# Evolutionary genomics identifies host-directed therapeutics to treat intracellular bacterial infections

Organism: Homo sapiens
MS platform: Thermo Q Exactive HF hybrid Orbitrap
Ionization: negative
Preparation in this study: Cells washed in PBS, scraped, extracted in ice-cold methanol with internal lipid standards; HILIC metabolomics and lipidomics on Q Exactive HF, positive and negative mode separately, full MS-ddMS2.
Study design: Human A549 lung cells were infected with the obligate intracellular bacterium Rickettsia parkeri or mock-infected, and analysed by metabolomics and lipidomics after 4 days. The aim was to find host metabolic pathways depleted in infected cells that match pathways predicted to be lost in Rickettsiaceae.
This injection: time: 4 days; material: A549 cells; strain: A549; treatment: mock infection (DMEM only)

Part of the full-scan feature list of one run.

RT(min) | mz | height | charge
6.19 | 277.156 | 1.2e6 | 1
6.19 | 441.236 | 1.5e5 | 1
6.20 | 316.167 | 2.3e5 | 1
6.20 | 182.065 | 1.0e5 | -
6.21 | 181.062 | 1.1e6 | -
6.21 | 87.009 | 6.1e5 | -
6.21 | 449.143 | 3.9e5 | 1
6.21 | 403.137 | 2.4e5 | 1
6.21 | 227.067 | 2.3e5 | -
6.22 | 439.114 | 2.7e5 | 1
6.22 | 165.022 | 2.3e5 | -
6.22 | 351.144 | 2.1e5 | -
6.22 | 101.024 | 1.2e5 | -
6.22 | 183.077 | 1.1e5 | -
6.22 | 174.023 | 1.0e5 | -
6.22 | 96.970 | 5.1e5 | -
6.22 | 266.995 | 1.2e5 | -
6.23 | 266.990 | 1.2e5 | -
6.24 | 61.988 | 8.9e5 | -
6.24 | 96.970 | 5.7e5 | -
6.24 | 267.155 | 1.3e5 | -
6.25 | 381.066 | 1.6e5 | -
6.26 | 61.988 | 1.0e6 | -
6.26 | 87.009 | 5.9e5 | -
6.29 | 330.069 | 6.5e5 | -
6.29 | 335.061 | 5.1e5 | 1
6.29 | 256.099 | 2.8e5 | 1
6.29 | 365.050 | 2.4e5 | -
6.29 | 348.193 | 2.4e5 | 1
6.29 | 325.032 | 1.6e5 | -
6.29 | 557.136 | 1.3e5 | -
6.30 | 305.047 | 5.3e5 | 1
6.30 | 571.131 | 3.0e5 | 1
6.30 | 413.004 | 2.5e5 | -
6.30 | 135.031 | 2.2e5 | -
6.30 | 170.997 | 1.5e5 | -
6.30 | 66.769 | 1.3e5 | -
6.30 | 268.071 | 1.1e5 | -
6.30 | 66.770 | 1.1e5 | -
6.30 | 633.132 | 1.0e5 | -
